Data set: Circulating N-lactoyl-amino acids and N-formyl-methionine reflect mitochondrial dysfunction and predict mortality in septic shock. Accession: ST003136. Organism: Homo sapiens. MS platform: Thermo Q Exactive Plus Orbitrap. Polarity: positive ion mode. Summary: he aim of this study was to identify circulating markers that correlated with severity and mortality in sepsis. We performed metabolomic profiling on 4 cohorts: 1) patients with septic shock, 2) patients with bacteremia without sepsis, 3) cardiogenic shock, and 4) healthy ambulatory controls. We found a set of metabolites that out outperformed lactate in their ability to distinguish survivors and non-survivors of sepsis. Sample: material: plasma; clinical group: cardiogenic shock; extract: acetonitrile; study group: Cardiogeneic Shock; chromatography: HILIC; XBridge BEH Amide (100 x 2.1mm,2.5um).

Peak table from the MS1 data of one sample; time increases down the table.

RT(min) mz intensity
4.55 209.996 7.6e4
4.55 333.047 7.5e4
4.55 239.100 6.2e4
4.55 263.055 6.1e4
4.55 76.039 5.9e4
4.55 177.988 5.1e4
4.55 127.087 4.8e4
4.55 265.116 4.5e4
4.55 219.972 4.5e4
4.55 188.035 4.4e4
4.55 108.044 3.6e4
4.57 102.055 6.9e5
4.57 157.061 3.1e5
4.57 200.128 2.7e5
4.57 151.058 2.2e5
4.57 87.026 2.1e5
4.57 102.037 1.5e5
4.57 220.151 1.4e5
4.57 365.055 1.4e5
4.57 302.196 1.2e5
4.57 153.058 9.5e4
4.57 134.031 8.3e4
4.57 288.087 7.6e4
4.57 375.098 7.5e4
4.57 247.079 6.8e4
4.57 175.071 6.3e4
4.57 159.065 6.3e4
4.57 166.053 6.3e4
4.57 265.091 5.4e4
4.57 105.037 5.0e4
4.57 330.098 4.4e4
4.57 105.001 3.8e4
4.57 147.076 3.7e4
4.59 203.053 6.6e5
4.59 359.124 2.8e5
4.59 470.192 2.3e5
4.59 224.113 2.2e5
4.59 251.981 1.8e5
4.59 262.069 1.6e5
4.59 190.009 1.3e5
4.59 195.113 1.0e5
4.59 221.166 9.1e4
4.59 276.025 8.5e4
4.59 433.071 8.4e4
4.59 176.038 7.4e4
4.59 219.027 6.1e4
4.61 262.038 3.4e5
4.61 306.002 2.3e5
4.61 196.986 1.7e5
4.61 97.040 8.1e4
4.61 284.020 7.4e4
4.61 238.012 7.3e4
4.61 234.015 6.8e4
4.61 729.951 6.5e4
4.61 291.973 3.5e4
4.63 177.135 3.0e5
4.63 367.150 5.7e4
4.65 86.096 9.6e5
4.65 247.201 2.9e5
4.65 260.149 2.4e5
4.65 117.389 2.3e5
4.65 144.927 2.0e5
4.65 141.066 8.4e4
4.65 219.134 6.4e4
4.65 81.053 5.0e4
4.65 87.055 4.8e4
4.65 190.155 4.6e4
4.67 166.083 3.6e5
4.67 118.789 2.5e5
4.67 328.139 2.2e5
4.67 258.144 1.5e5
4.67 350.121 1.5e5
4.67 228.010 1.0e5
4.67 317.207 7.7e4
4.67 334.159 7.3e4
4.69 118.101 5.5e5
4.69 118.073 3.9e5
4.69 117.390 2.1e5
4.69 145.099 9.3e4
4.69 145.108 6.4e4
4.69 392.287 5.8e4
4.69 184.047 5.7e4
4.71 202.155 7.5e5
4.71 118.129 4.7e5
4.71 88.076 4.1e5
4.71 970.939 3.4e5
4.71 118.106 2.3e5
4.71 118.069 1.9e5
4.71 952.982 8.6e4
4.71 356.141 4.8e4
4.73 178.086 5.8e5
4.73 98.096 3.2e5
4.73 91.430 2.8e5
4.73 101.035 4.8e4
4.73 87.046 4.2e4
4.73 186.076 4.0e4
4.75 220.021 9.8e5
4.75 134.117 9.6e5
4.75 175.108 9.0e5
4.75 258.108 5.1e5
4.75 114.091 4.0e5
4.75 803.875 3.9e5
4.75 91.318 3.7e5
4.75 126.066 3.4e5
4.75 839.917 3.0e5
4.75 643.379 1.8e5
4.75 201.160 1.1e5
4.75 251.196 9.4e4
4.75 91.317 9.1e4
4.75 222.017 7.7e4
4.75 237.087 7.0e4
4.75 205.469 5.1e4
4.75 306.259 4.5e4
4.75 91.542 4.4e4
4.75 94.065 3.8e4
4.77 138.055 8.1e5
4.77 179.005 7.2e5
4.77 119.084 6.3e5
4.77 118.065 3.2e5
4.77 111.438 1.3e5
4.77 223.108 7.4e4
4.77 172.083 7.4e4
4.77 115.050 6.8e4
4.77 327.008 5.2e4
4.77 230.140 5.2e4
4.77 760.582 3.6e4
4.79 286.128 3.0e5
4.79 121.065 2.7e5
4.79 183.078 2.4e5
4.79 260.160 2.1e5
4.79 107.049 1.4e5
4.79 90.091 1.3e5
4.79 103.054 1.2e5
4.79 438.234 1.1e5
4.79 320.197 9.4e4
4.79 137.060 9.0e4
4.79 77.038 8.1e4
4.79 110.071 7.2e4
4.79 109.065 6.4e4
4.79 175.118 6.0e4
4.79 331.227 4.2e4
4.79 528.198 3.7e4
4.79 164.070 3.4e4
4.81 158.067 8.4e5
4.81 219.097 4.8e5
4.81 168.063 2.3e5
4.81 204.063 2.2e5
4.81 257.053 2.2e5
4.81 246.095 2.2e5
4.81 93.761 1.9e5
4.81 104.112 1.9e5
4.81 242.003 1.6e5
4.81 226.045 1.1e5
4.81 861.844 1.1e5
4.81 246.108 1.0e5
4.81 348.068 9.2e4
4.81 134.060 8.8e4
4.81 245.149 8.8e4
4.81 170.092 8.3e4
4.81 194.102 7.6e4
4.81 196.108 7.2e4
4.81 282.143 5.4e4
4.81 279.134 4.8e4
4.81 245.124 4.7e4
4.81 337.176 4.7e4
4.81 206.067 4.7e4
4.81 269.161 4.5e4
4.81 141.041 4.4e4
4.81 115.095 3.4e4
4.81 245.082 3.3e4
4.83 486.187 5.6e5
4.83 411.049 4.3e5
4.83 391.101 3.6e5
4.83 242.113 2.4e5
4.83 174.112 1.6e5
4.83 349.073 1.5e5
4.83 197.053 1.2e5
4.83 307.026 1.2e5
4.83 390.105 1.0e5
4.83 408.074 1.0e5
4.83 203.043 9.9e4
4.83 228.010 7.9e4
4.83 103.050 5.6e4
4.83 477.213 5.0e4
4.83 174.087 4.5e4
4.83 645.349 3.6e4
4.85 136.043 4.2e5
4.85 203.049 1.8e5
4.85 187.108 1.0e5
4.85 181.053 9.9e4
4.85 407.075 9.0e4
4.85 213.084 7.0e4
4.85 206.150 6.3e4
4.85 144.113 4.9e4
4.85 110.060 4.6e4
4.87 968.884 9.7e5
4.87 74.024 7.9e5
4.87 201.984 3.9e5
4.87 129.066 3.4e5
4.87 169.058 2.5e5
